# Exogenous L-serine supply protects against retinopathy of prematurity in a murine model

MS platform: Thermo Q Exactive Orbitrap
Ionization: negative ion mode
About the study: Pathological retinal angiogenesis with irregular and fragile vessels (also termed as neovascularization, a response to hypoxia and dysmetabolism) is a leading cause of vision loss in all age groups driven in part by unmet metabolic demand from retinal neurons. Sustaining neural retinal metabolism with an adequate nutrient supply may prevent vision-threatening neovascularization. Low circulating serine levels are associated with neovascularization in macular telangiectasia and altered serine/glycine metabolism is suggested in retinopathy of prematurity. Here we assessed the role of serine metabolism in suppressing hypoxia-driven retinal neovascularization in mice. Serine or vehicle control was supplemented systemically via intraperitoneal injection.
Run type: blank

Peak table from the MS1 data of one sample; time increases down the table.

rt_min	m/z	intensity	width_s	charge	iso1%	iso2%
12.78	157.3121	6.8e3	14	-	-	-
12.78	279.6657	6.0e3	7	-	-	-
12.80	134.9144	2.1e4	18	-	-	-
12.80	374.8515	1.9e4	15	-	-	-
12.80	78.3846	1.8e4	19	-	-	-
12.80	138.0657	1.4e4	27	-	-	-
12.80	472.7804	1.2e4	15	-	-	-
12.80	256.8888	1.2e4	7	-	-	-
12.80	69.9167	1.0e4	20	-	-	-
12.80	108.0552	9.6e3	30	-	-	-
12.80	159.0297	9.4e3	11	-	-	-
12.80	906.1155	8.9e3	22	-	-	-
12.80	353.9526	8.5e3	20	-	-	-
12.80	185.1103	8.1e3	16	-	-	-
12.80	220.1773	8.0e3	38	-	-	-
12.80	96.6945	7.7e3	8	-	-	-
12.80	78.3529	7.7e3	8	-	-	-
12.80	78.3534	7.4e3	26	-	-	-
12.80	94.0285	7.1e3	22	-	-	-
12.80	226.5308	7.0e3	22	-	-	-
12.80	570.7386	6.9e3	12	-	-	-
12.80	97.2242	6.1e3	8	-	-	-
12.80	87.2973	6.1e3	13	-	-	-
12.80	74.0234	5.9e3	12	-	-	-
12.80	81.9518	5.6e3	13	-	-	-
12.80	148.9717	5.3e3	14	-	-	-
12.82	232.8730	1.9e4	16	-	-	-
12.82	185.8912	1.4e4	13	-	-	-
12.82	238.8782	1.3e4	12	-	-	-
12.82	334.8687	1.3e4	13	-	-	-
12.82	218.9122	1.3e4	15	-	-	-
12.82	88.4882	1.2e4	11	-	-	-
12.82	198.9259	1.0e4	13	-	-	-
12.82	434.8246	1.0e4	13	-	-	-
12.82	134.0406	1.0e4	8	-	-	-
12.82	187.8893	9.9e3	9	-	-	-
12.82	489.8946	8.0e3	7	-	-	-
12.82	827.9281	7.3e3	13	-	-	-
12.82	90.5220	6.3e3	18	-	-	-
12.82	88.4290	6.3e3	18	-	-	-
12.82	188.0925	5.7e3	16	-	-	-
12.82	91.7168	5.5e3	8	-	-	-
12.82	138.0293	5.4e3	18	-	-	-
12.84	84.7057	1.5e4	15	-	-	-
12.84	68.0128	1.3e4	18	-	-	-
12.84	100.6800	9.0e3	11	-	-	-
12.84	629.2504	8.4e3	8	-	-	-
12.84	279.6684	8.0e3	16	-	-	-
12.84	396.8242	7.4e3	12	-	-	-
12.84	374.8420	7.2e3	11	-	-	-
12.84	83.8189	6.1e3	12	-	-	-
12.84	256.8984	5.8e3	18	-	-	-
12.84	356.8411	5.7e3	15	-	-	-
12.84	69.9430	5.5e3	12	-	-	-
12.84	574.9537	5.3e3	24	-	-	-
12.84	82.9815	5.1e3	11	-	-	-
12.86	412.8427	1.1e4	12	-	-	-
12.86	341.1075	1.0e4	9	-	-	-
12.86	178.9112	9.3e3	13	-	-	-
12.86	576.7553	7.8e3	8	-	-	-
12.86	78.3541	7.5e3	12	-	-	-
12.86	74.9894	7.4e3	12	-	-	-
12.86	254.8551	7.2e3	15	-	-	-
12.86	115.5766	7.2e3	19	-	-	-
12.86	409.1344	6.5e3	16	-	-	-
12.86	314.8599	6.3e3	15	-	-	-
12.86	67.3335	5.4e3	15	-	-	-
12.86	78.4152	5.3e3	12	-	-	-
12.89	352.8313	2.4e4	15	-	-	-
12.89	292.8934	2.2e4	12	-	-	-
12.89	88.4886	1.2e4	20	-	-	-
12.89	276.8409	1.1e4	12	-	-	-
12.89	285.0092	1.0e4	19	-	-	-
12.89	134.0421	1.0e4	22	-	-	-
12.89	228.0877	9.3e3	30	-	-	-
12.89	69.9180	8.3e3	11	-	-	-
12.89	157.3150	7.8e3	9	-	-	-
12.89	120.9363	7.2e3	16	-	-	-
12.89	100.0390	5.9e3	19	-	-	-
12.89	86.6289	5.5e3	9	-	-	-
12.91	97.9629	2.7e4	15	-	-	-
12.91	179.8810	2.5e4	15	-	-	-
12.91	450.7895	1.8e4	12	-	-	-
12.91	330.8497	1.6e4	16	-	-	-
12.91	276.8748	1.4e4	15	-	-	-
12.91	118.9167	1.0e4	35	-	-	-
12.91	78.3861	9.8e3	12	-	-	-
12.91	462.3063	9.2e3	22	-	-	-
12.91	428.8165	8.9e3	12	-	-	-
12.91	353.9563	8.9e3	15	-	-	-
12.91	134.0445	8.8e3	18	-	-	-
12.91	260.8381	7.7e3	12	-	-	-
12.91	279.2316	6.7e3	8	-	-	-
12.91	84.6687	6.2e3	11	-	-	-
12.91	69.9184	6.1e3	11	-	-	-
12.91	84.5401	6.1e3	16	-	-	-
12.91	437.1655	6.0e3	8	-	-	-
12.91	110.0426	5.9e3	5	-	-	-
12.93	294.8853	2.6e4	18	-	-	-
12.93	414.8346	1.2e4	15	-	-	-
